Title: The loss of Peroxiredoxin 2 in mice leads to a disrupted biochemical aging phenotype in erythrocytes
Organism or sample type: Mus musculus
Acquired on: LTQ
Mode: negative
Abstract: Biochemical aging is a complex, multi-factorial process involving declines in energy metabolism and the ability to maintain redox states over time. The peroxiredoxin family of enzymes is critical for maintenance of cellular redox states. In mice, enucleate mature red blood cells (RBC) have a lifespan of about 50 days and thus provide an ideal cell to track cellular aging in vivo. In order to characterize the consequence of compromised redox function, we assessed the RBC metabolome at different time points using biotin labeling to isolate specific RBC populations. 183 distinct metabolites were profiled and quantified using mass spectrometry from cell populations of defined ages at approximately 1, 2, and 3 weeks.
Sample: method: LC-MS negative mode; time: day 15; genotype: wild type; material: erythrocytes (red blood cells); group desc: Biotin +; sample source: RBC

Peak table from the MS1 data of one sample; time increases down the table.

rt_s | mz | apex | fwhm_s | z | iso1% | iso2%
252 | 492.4 | 1.4e3 | 5 | - | - | -
252 | 488.8 | 1.4e3 | 2 | - | - | -
252 | 345.6 | 1.8e3 | 7 | - | - | -
252 | 381.5 | 1.6e3 | 4 | - | - | -
252 | 509.5 | 1.5e3 | 4 | - | - | -
252 | 469.9 | 1.5e3 | 10 | - | - | -
252 | 386.2 | 1.5e3 | 5 | - | - | -
253 | 502.3 | 4.2e3 | 5 | - | - | -
253 | 493.7 | 1.8e3 | 4 | - | - | -
253 | 704.7 | 1.5e3 | 3 | - | - | -
253 | 441.7 | 1.4e3 | 10 | - | - | -
253 | 589.9 | 1.3e3 | 7 | - | - | -
253 | 439.8 | 2.8e3 | 5 | - | - | -
253 | 396.1 | 2.5e3 | 2 | - | - | -
253 | 338.7 | 2.0e3 | 5 | - | - | -
253 | 538.7 | 1.7e3 | 5 | - | - | -
253 | 597.2 | 1.5e3 | 5 | - | - | -
253 | 466.6 | 1.5e3 | 2 | - | - | -
254 | 197.1 | 6.1e3 | 3 | - | - | -
254 | 329.3 | 2.4e3 | 7 | - | - | -
254 | 210.1 | 2.2e3 | 16 | - | - | -
254 | 418.7 | 2.0e3 | 5 | - | - | -
254 | 721.1 | 1.9e3 | 4 | - | - | -
254 | 363.1 | 1.8e3 | 12 | - | - | -
254 | 414.4 | 1.4e3 | 3 | - | - | -
254 | 484.3 | 1.9e3 | 10 | 1 | 45 | -
254 | 272.3 | 1.9e3 | 9 | - | - | -
254 | 429.0 | 1.6e3 | 8 | - | - | -
254 | 451.5 | 1.4e3 | 5 | - | - | -
254 | 532.0 | 1.3e3 | 9 | - | - | -
254 | 470.7 | 1.3e3 | 4 | - | - | -
255 | 272.7 | 3.0e3 | 10 | - | - | -
255 | 417.9 | 2.5e3 | 2 | - | - | -
255 | 474.7 | 1.9e3 | 6 | - | - | -
255 | 216.1 | 1.8e3 | 3 | - | - | -
255 | 401.7 | 1.8e3 | 5 | - | - | -
255 | 536.7 | 1.5e3 | 4 | - | - | -
255 | 377.0 | 1.4e3 | 7 | - | - | -
255 | 290.6 | 1.3e3 | 5 | - | - | -
255 | 443.8 | 2.4e3 | 4 | - | - | -
255 | 543.8 | 2.3e3 | 5 | - | - | -
255 | 419.3 | 2.1e3 | 4 | - | - | -
255 | 308.5 | 1.9e3 | 2 | - | - | -
255 | 479.1 | 1.6e3 | 4 | - | - | -
255 | 621.7 | 1.4e3 | 2 | - | - | -
256 | 350.7 | 2.2e3 | 7 | - | - | -
256 | 476.9 | 1.7e3 | 4 | - | - | -
256 | 513.8 | 1.5e3 | 7 | - | - | -
256 | 448.7 | 1.4e3 | 10 | - | - | -
256 | 449.4 | 1.3e3 | 5 | - | - | -
256 | 374.0 | 2.0e3 | 3 | - | - | -
256 | 309.2 | 1.8e3 | 8 | - | - | -
256 | 478.4 | 1.7e3 | 3 | - | - | -
256 | 325.0 | 1.5e3 | 5 | - | - | -
256 | 390.5 | 1.4e3 | 7 | - | - | -
256 | 389.0 | 1.4e3 | 5 | - | - | -
257 | 371.2 | 2.3e3 | 1 | - | - | -
257 | 398.7 | 2.2e3 | 4 | - | - | -
257 | 524.5 | 1.9e3 | 5 | 1 | 29 | -
257 | 365.3 | 1.6e3 | 9 | - | - | -
257 | 303.9 | 1.6e3 | 1 | - | - | -
257 | 384.7 | 1.4e3 | 6 | - | - | -
257 | 382.6 | 1.4e3 | 5 | - | - | -
257 | 463.8 | 1.3e3 | 7 | - | - | -
257 | 605.0 | 1.3e3 | 4 | - | - | -
257 | 616.7 | 1.3e3 | 2 | - | - | -
257 | 122.4 | 1.5e4 | 10 | - | - | -
257 | 155.2 | 9.4e3 | 4 | - | - | -
257 | 266.4 | 2.3e3 | 7 | - | - | -
257 | 432.7 | 2.3e3 | 6 | - | - | -
257 | 476.2 | 1.8e3 | 6 | - | - | -
257 | 500.8 | 1.6e3 | 4 | - | - | -
257 | 520.1 | 1.5e3 | 4 | - | - | -
257 | 655.0 | 1.5e3 | 4 | - | - | -
257 | 332.7 | 1.5e3 | 6 | - | - | -
257 | 431.2 | 1.4e3 | 5 | - | - | -
257 | 412.6 | 1.3e3 | 9 | - | - | -
257 | 399.8 | 2.1e3 | 11 | - | - | -
257 | 386.8 | 2.0e3 | 6 | - | - | -
257 | 251.7 | 1.6e3 | 3 | - | - | -
257 | 554.6 | 1.5e3 | 6 | - | - | -
257 | 459.7 | 1.5e3 | 8 | - | - | -
258 | 268.2 | 1.8e3 | 5 | - | - | -
258 | 584.1 | 1.5e3 | 4 | - | - | -
258 | 331.2 | 1.5e3 | 4 | - | - | -
258 | 395.6 | 1.4e3 | 6 | - | - | -
258 | 673.9 | 1.3e3 | 6 | - | - | -
258 | 328.6 | 3.9e3 | 9 | - | - | -
258 | 273.0 | 2.4e3 | 5 | - | - | -
258 | 435.1 | 2.3e3 | 4 | - | - | -
258 | 300.3 | 1.9e3 | 5 | - | - | -
258 | 427.7 | 1.8e3 | 8 | - | - | -
258 | 379.2 | 1.8e3 | 8 | - | - | -
258 | 560.1 | 1.8e3 | 5 | - | - | -
258 | 348.1 | 1.4e3 | 5 | - | - | -
258 | 234.2 | 1.4e3 | 14 | - | - | -
259 | 127.2 | 6.6e3 | 5 | - | - | -
259 | 416.2 | 4.7e3 | 2 | - | - | -
259 | 417.4 | 3.2e3 | 5 | - | - | -
259 | 480.8 | 2.0e3 | 8 | - | - | -
259 | 601.7 | 2.0e3 | 2 | - | - | -
259 | 436.0 | 1.9e3 | 4 | - | - | -
259 | 522.9 | 1.5e3 | 2 | - | - | -
259 | 433.8 | 1.3e3 | 4 | - | - | -
259 | 300.8 | 3.0e3 | 7 | - | - | -
259 | 429.5 | 2.1e3 | 6 | - | - | -
259 | 501.5 | 1.4e3 | 4 | - | - | -
259 | 431.7 | 1.4e3 | 4 | - | - | -
259 | 605.8 | 1.4e3 | 3 | - | - | -
260 | 313.4 | 2.8e3 | 9 | - | - | -
260 | 142.2 | 2.2e3 | 24 | - | - | -
260 | 496.6 | 1.7e3 | 7 | - | - | -
260 | 488.5 | 1.5e3 | 4 | - | - | -
260 | 409.7 | 1.4e3 | 3 | - | - | -
260 | 420.1 | 1.4e3 | 9 | - | - | -
260 | 390.9 | 1.6e3 | 4 | - | - | -
260 | 355.4 | 1.4e3 | 5 | - | - | -
261 | 944.3 | 4.8e3 | 3 | 1 | 36 | -
261 | 250.2 | 4.4e3 | 5 | - | - | -
261 | 258.8 | 1.9e3 | 4 | - | - | -
261 | 576.9 | 1.8e3 | 4 | - | - | -
261 | 446.4 | 1.4e3 | 12 | - | - | -
261 | 532.4 | 1.4e3 | 5 | - | - | -
261 | 342.2 | 1.3e3 | 6 | - | - | -
261 | 468.7 | 1.3e3 | 4 | - | - | -
261 | 548.2 | 3.6e3 | 3 | 1 | 42 | -
261 | 326.8 | 3.2e3 | 4 | - | - | -
261 | 345.1 | 2.2e3 | 9 | - | - | -
261 | 238.1 | 2.2e3 | 3 | - | - | -
261 | 351.1 | 1.9e3 | 4 | - | - | -
261 | 247.1 | 1.9e3 | 7 | - | - | -
261 | 442.1 | 1.6e3 | 2 | - | - | -
261 | 261.2 | 7.1e3 | 2 | - | - | -
261 | 286.6 | 3.7e3 | 14 | - | - | -
261 | 618.9 | 2.8e3 | 3 | 1 | 58 | -
261 | 248.1 | 2.7e3 | 3 | - | - | -
261 | 534.4 | 1.8e3 | 5 | - | - | -
261 | 582.3 | 1.7e3 | 7 | - | - | -
261 | 546.0 | 1.6e3 | 2 | - | - | -
261 | 639.8 | 1.5e3 | 3 | - | - | -
261 | 426.9 | 1.5e3 | 2 | - | - | -
261 | 617.6 | 1.4e3 | 3 | - | - | -
261 | 592.5 | 1.3e3 | 3 | - | - | -
262 | 275.0 | 3.4e3 | 5 | - | - | -
262 | 399.2 | 2.3e3 | 4 | - | - | -
262 | 477.6 | 1.9e3 | 3 | - | - | -
262 | 325.4 | 1.9e3 | 5 | - | - | -
262 | 640.9 | 1.6e3 | 3 | - | - | -
262 | 424.4 | 1.4e3 | 5 | - | - | -
262 | 433.3 | 1.3e3 | 3 | - | - | -
262 | 329.2 | 4.0e3 | 12 | - | - | -
262 | 418.2 | 3.5e3 | 6 | 1 | 45 | -
262 | 274.2 | 2.8e3 | 4 | - | - | -
262 | 623.3 | 2.4e3 | 2 | 1 | 50 | -
262 | 315.0 | 2.1e3 | 5 | - | - | -
262 | 346.0 | 1.5e3 | 14 | - | - | -
262 | 608.0 | 1.5e3 | 5 | - | - | -
262 | 358.0 | 1.5e3 | 4 | - | - | -
262 | 531.5 | 1.4e3 | 3 | - | - | -
262 | 616.2 | 1.3e3 | 5 | - | - | -
263 | 259.2 | 8.0e3 | 2 | 1 | 19 | -
263 | 350.4 | 1.6e3 | 9 | - | - | -
263 | 453.3 | 1.6e3 | 5 | - | - | -
263 | 718.3 | 1.5e3 | 3 | - | - | -
263 | 368.9 | 1.5e3 | 5 | - | - | -
263 | 436.4 | 1.4e3 | 3 | - | - | -
263 | 425.6 | 1.3e3 | 5 | - | - | -
263 | 515.2 | 1.3e3 | 3 | - | - | -
263 | 334.6 | 6.5e3 | 30 | - | - | -
263 | 333.6 | 3.2e3 | 11 | - | - | -
263 | 314.0 | 2.5e3 | 4 | - | - | -
263 | 396.5 | 2.4e3 | 10 | - | - | -
263 | 315.3 | 2.4e3 | 5 | - | - | -
263 | 448.4 | 2.0e3 | 2 | - | - | -
263 | 424.6 | 1.6e3 | 5 | - | - | -
263 | 437.1 | 1.5e3 | 4 | - | - | -
263 | 461.5 | 1.5e3 | 7 | - | - | -
263 | 344.0 | 1.4e3 | 11 | - | - | -
263 | 466.6 | 1.4e3 | 1 | - | - | -
263 | 586.7 | 1.3e3 | 4 | - | - | -
264 | 374.8 | 6.3e3 | 3 | - | - | -
264 | 313.0 | 6.2e3 | 3 | - | - | -
264 | 370.7 | 2.3e3 | 6 | - | - | -
264 | 673.3 | 2.1e3 | 2 | - | - | -
264 | 287.5 | 1.5e3 | 11 | - | - | -
264 | 490.7 | 1.3e3 | 4 | - | - | -
264 | 328.2 | 2.9e3 | 7 | - | - | -
264 | 392.7 | 2.0e3 | 10 | - | - | -
264 | 362.5 | 1.9e3 | 12 | - | - | -
264 | 413.0 | 1.8e3 | 10 | - | - | -
264 | 436.7 | 1.8e3 | 8 | - | - | -
264 | 574.9 | 1.6e3 | 3 | - | - | -
264 | 662.4 | 1.4e3 | 5 | - | - | -
264 | 501.3 | 1.3e3 | 3 | - | - | -
265 | 502.4 | 3.3e3 | 6 | - | - | -
265 | 433.9 | 1.7e3 | 5 | - | - | -
265 | 379.5 | 1.7e3 | 4 | - | - | -
265 | 595.2 | 1.3e3 | 4 | - | - | -
265 | 445.1 | 1.3e3 | 7 | - | - | -
265 | 341.3 | 1.8e3 | 10 | - | - | -
